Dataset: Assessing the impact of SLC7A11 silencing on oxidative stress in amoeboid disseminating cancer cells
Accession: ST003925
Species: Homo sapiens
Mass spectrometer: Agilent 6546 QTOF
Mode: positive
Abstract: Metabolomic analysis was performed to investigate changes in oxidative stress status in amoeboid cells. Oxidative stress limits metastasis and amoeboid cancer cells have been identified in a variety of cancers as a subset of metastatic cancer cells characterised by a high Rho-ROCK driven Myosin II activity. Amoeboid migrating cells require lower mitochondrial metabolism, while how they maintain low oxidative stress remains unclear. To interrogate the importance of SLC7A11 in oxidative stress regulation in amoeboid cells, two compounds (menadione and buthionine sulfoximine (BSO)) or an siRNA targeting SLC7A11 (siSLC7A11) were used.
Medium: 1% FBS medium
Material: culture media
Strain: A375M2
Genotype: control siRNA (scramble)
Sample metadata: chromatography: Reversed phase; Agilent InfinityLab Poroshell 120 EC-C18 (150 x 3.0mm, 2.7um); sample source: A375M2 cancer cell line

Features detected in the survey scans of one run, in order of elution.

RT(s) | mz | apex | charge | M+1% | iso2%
416 | 466.237 | 1.0e4 | - | - | -
416 | 417.971 | 8.7e3 | - | - | -
416 | 226.044 | 8.3e3 | - | - | -
416 | 220.027 | 6.2e3 | - | - | -
417 | 432.235 | 3.9e4 | 1 | 23 | -
417 | 208.066 | 3.5e4 | - | - | -
417 | 102.036 | 3.1e4 | - | - | -
417 | 323.129 | 2.6e4 | 1 | 15 | -
417 | 328.098 | 2.0e4 | - | - | -
417 | 170.048 | 1.5e4 | - | - | -
417 | 330.200 | 1.2e4 | - | - | -
417 | 416.258 | 1.2e4 | 1 | 41 | 28
417 | 105.058 | 1.0e4 | - | - | -
417 | 288.073 | 8.1e3 | - | - | -
417 | 440.859 | 6.1e3 | - | - | -
418 | 152.081 | 3.0e4 | - | - | -
418 | 285.164 | 1.8e4 | - | - | -
418 | 476.131 | 1.4e4 | 1 | 24 | -
418 | 449.161 | 1.3e4 | - | - | -
418 | 427.180 | 1.3e4 | 1 | 25 | -
418 | 499.085 | 9.7e3 | - | - | -
418 | 463.116 | 8.4e3 | - | - | -
418 | 154.083 | 7.9e3 | - | - | -
418 | 357.185 | 6.7e3 | - | - | -
418 | 484.122 | 6.4e3 | - | - | -
419 | 170.091 | 4.1e4 | 1 | 8 | -
419 | 326.130 | 2.6e4 | 1 | 14 | -
419 | 174.122 | 1.7e4 | - | - | -
419 | 254.111 | 1.7e4 | - | - | -
419 | 152.031 | 1.1e4 | - | - | -
419 | 425.184 | 8.7e3 | - | - | -
419 | 266.111 | 6.9e3 | - | - | -
419 | 468.128 | 6.5e3 | - | - | -
419 | 252.142 | 6.3e3 | - | - | -
420 | 277.077 | 4.2e4 | 1 | 13 | -
420 | 486.031 | 4.1e4 | 1 | 14 | -
420 | 441.163 | 3.9e4 | 1 | 18 | -
420 | 310.075 | 3.8e4 | 1 | 16 | -
420 | 143.080 | 3.5e4 | - | - | -
420 | 581.184 | 3.3e4 | - | - | -
420 | 276.093 | 2.6e4 | 1 | 23 | -
420 | 304.148 | 2.3e4 | - | - | -
420 | 508.013 | 2.2e4 | 1 | 23 | -
420 | 355.141 | 2.1e4 | - | - | -
420 | 241.153 | 2.1e4 | 1 | 18 | -
420 | 182.043 | 2.0e4 | - | - | -
420 | 587.199 | 1.8e4 | 1 | 30 | -
420 | 603.165 | 1.6e4 | - | - | -
420 | 492.046 | 1.4e4 | - | - | -
420 | 249.053 | 1.1e4 | - | - | -
420 | 529.995 | 1.0e4 | - | - | -
420 | 311.150 | 1.0e4 | - | - | -
420 | 470.055 | 9.7e3 | - | - | -
420 | 124.036 | 9.4e3 | - | - | -
420 | 136.038 | 9.2e3 | - | - | -
420 | 683.972 | 9.0e3 | - | - | -
420 | 514.028 | 8.2e3 | - | - | -
420 | 661.994 | 7.7e3 | - | - | -
420 | 609.184 | 7.5e3 | - | - | -
420 | 244.127 | 7.3e3 | - | - | -
420 | 779.127 | 7.1e3 | - | - | -
420 | 167.080 | 7.1e3 | - | - | -
420 | 151.047 | 6.9e3 | - | - | -
420 | 102.054 | 6.6e3 | - | - | -
420 | 668.010 | 6.4e3 | - | - | -
420 | 705.957 | 6.0e3 | - | - | -
420 | 785.140 | 6.0e3 | - | - | -
421 | 220.067 | 2.5e4 | - | - | -
421 | 249.083 | 1.7e4 | - | - | -
421 | 554.173 | 7.6e3 | - | - | -
421 | 477.104 | 7.4e3 | - | - | -
421 | 463.144 | 7.1e3 | - | - | -
421 | 683.978 | 7.1e3 | - | - | -
421 | 266.078 | 6.2e3 | - | - | -
422 | 276.142 | 4.4e4 | 1 | 20 | -
422 | 330.033 | 1.0e4 | - | - | -
422 | 316.134 | 8.9e3 | - | - | -
423 | 577.124 | 4.5e4 | 1 | 23 | 14
423 | 242.915 | 1.1e4 | - | - | -
423 | 176.064 | 7.0e3 | - | - | -
423 | 414.152 | 6.7e3 | - | - | -
423 | 228.084 | 6.6e3 | - | - | -
423 | 269.108 | 6.4e3 | - | - | -
423 | 312.079 | 6.1e3 | - | - | -
423 | 593.090 | 6.0e3 | - | - | -
423 | 290.078 | 6.0e3 | - | - | -
424 | 164.080 | 2.4e4 | - | - | -
424 | 136.086 | 2.0e4 | - | - | -
424 | 481.002 | 1.3e4 | - | - | -
424 | 134.070 | 1.2e4 | - | - | -
424 | 201.111 | 1.1e4 | - | - | -
424 | 158.080 | 8.6e3 | - | - | -
424 | 229.116 | 8.4e3 | - | - | -
425 | 401.163 | 3.0e4 | 1 | 22 | -
425 | 237.132 | 3.0e4 | - | - | -
425 | 423.145 | 2.2e4 | 1 | 21 | -
425 | 168.062 | 1.8e4 | - | - | -
425 | 108.055 | 1.4e4 | - | - | -
425 | 138.101 | 9.6e3 | - | - | -
425 | 325.086 | 6.5e3 | - | - | -
425 | 214.926 | 6.0e3 | - | - | -
426 | 158.959 | 2.0e4 | - | - | -
426 | 412.085 | 1.1e4 | 1 | 26 | -
426 | 146.058 | 1.0e4 | - | - | -
426 | 176.970 | 9.8e3 | - | - | -
426 | 116.940 | 9.7e3 | - | - | -
426 | 146.080 | 9.5e3 | - | - | -
426 | 104.069 | 8.2e3 | - | - | -
426 | 434.067 | 8.0e3 | - | - | -
426 | 374.902 | 6.2e3 | - | - | -
427 | 454.150 | 4.2e4 | 1 | 23 | 8
427 | 601.151 | 2.9e4 | 1 | 26 | -
427 | 118.920 | 2.2e4 | - | - | -
427 | 476.131 | 2.1e4 | - | - | -
427 | 412.861 | 1.7e4 | - | - | -
427 | 238.116 | 1.0e4 | - | - | -
427 | 202.923 | 1.0e4 | - | - | -
427 | 434.843 | 7.6e3 | - | - | -
427 | 383.958 | 6.2e3 | - | - | -
428 | 124.086 | 3.1e4 | - | - | -
428 | 251.148 | 1.9e4 | - | - | -
428 | 317.119 | 1.7e4 | - | - | -
428 | 623.134 | 1.2e4 | - | - | -
428 | 109.004 | 1.1e4 | - | - | -
428 | 284.121 | 1.1e4 | - | - | -
428 | 472.108 | 8.9e3 | - | - | -
428 | 449.161 | 7.2e3 | - | - | -
428 | 178.096 | 6.8e3 | - | - | -
429 | 220.933 | 4.1e4 | - | - | -
429 | 123.078 | 3.6e4 | - | - | -
429 | 109.075 | 2.9e4 | - | - | -
429 | 465.965 | 2.5e4 | - | - | -
429 | 355.141 | 2.1e4 | 1 | 25 | -
429 | 170.091 | 2.0e4 | - | - | -
429 | 396.895 | 1.3e4 | - | - | -
429 | 311.151 | 1.3e4 | 1 | 23 | -
429 | 487.947 | 1.1e4 | - | - | -
429 | 176.080 | 1.1e4 | - | - | -
429 | 641.928 | 8.7e3 | - | - | -
429 | 290.002 | 6.8e3 | - | - | -
430 | 370.126 | 2.5e4 | 1 | 16 | -
430 | 403.227 | 2.4e4 | 1 | 22 | -
430 | 534.106 | 2.0e4 | 1 | 26 | -
430 | 421.096 | 1.9e4 | - | - | -
430 | 296.019 | 1.8e4 | - | - | -
430 | 128.015 | 1.7e4 | - | - | -
430 | 525.085 | 1.6e4 | - | - | -
430 | 471.981 | 1.4e4 | - | - | -
430 | 294.152 | 1.1e4 | - | - | -
430 | 493.963 | 9.4e3 | - | - | -
430 | 541.050 | 9.1e3 | - | - | -
430 | 490.080 | 9.0e3 | - | - | -
430 | 460.024 | 8.8e3 | - | - | -
430 | 290.010 | 8.2e3 | - | - | -
430 | 663.908 | 7.3e3 | - | - | -
430 | 785.154 | 6.7e3 | - | - | -
430 | 244.015 | 6.4e3 | - | - | -
430 | 717.013 | 6.2e3 | - | - | -
430 | 405.119 | 6.2e3 | - | - | -
431 | 256.164 | 3.6e4 | 1 | 12 | -
431 | 289.075 | 3.6e4 | - | - | -
431 | 144.101 | 2.8e4 | - | - | -
431 | 149.047 | 2.1e4 | - | - | -
431 | 147.014 | 1.8e4 | - | - | -
431 | 710.068 | 1.4e4 | - | - | -
431 | 205.047 | 1.3e4 | - | - | -
431 | 354.148 | 1.1e4 | - | - | -
431 | 159.042 | 1.1e4 | - | - | -
431 | 778.212 | 9.7e3 | - | - | -
431 | 110.974 | 9.5e3 | - | - | -
431 | 527.162 | 9.3e3 | - | - | -
431 | 518.137 | 8.9e3 | - | - | -
431 | 418.878 | 8.9e3 | - | - | -
431 | 732.049 | 8.3e3 | - | - | -
431 | 304.148 | 8.1e3 | - | - | -
431 | 251.054 | 8.0e3 | - | - | -
431 | 465.033 | 7.6e3 | - | - | -
431 | 556.088 | 7.4e3 | - | - | -
431 | 246.127 | 6.2e3 | - | - | -
432 | 300.164 | 4.5e4 | - | - | -
432 | 439.110 | 1.7e4 | - | - | -
432 | 374.912 | 1.0e4 | - | - | -
432 | 656.962 | 8.3e3 | - | - | -
432 | 703.125 | 8.2e3 | - | - | -
432 | 433.166 | 6.9e3 | - | - | -
433 | 172.115 | 1.3e4 | - | - | -
433 | 221.090 | 1.3e4 | - | - | -
433 | 185.091 | 7.3e3 | - | - | -
434 | 130.064 | 3.5e4 | - | - | -
434 | 132.043 | 2.8e4 | - | - | -
434 | 158.058 | 2.3e4 | - | - | -
434 | 175.085 | 2.3e4 | 1 | 17 | -
434 | 203.079 | 1.9e4 | - | - | -
434 | 529.124 | 1.7e4 | 1 | 29 | -
434 | 157.075 | 1.5e4 | - | - | -
434 | 485.097 | 1.3e4 | - | - | -
434 | 326.130 | 1.2e4 | - | - | -
434 | 647.193 | 7.6e3 | - | - | -
434 | 555.158 | 6.7e3 | - | - | -
435 | 273.106 | 3.5e4 | 1 | 14 | -
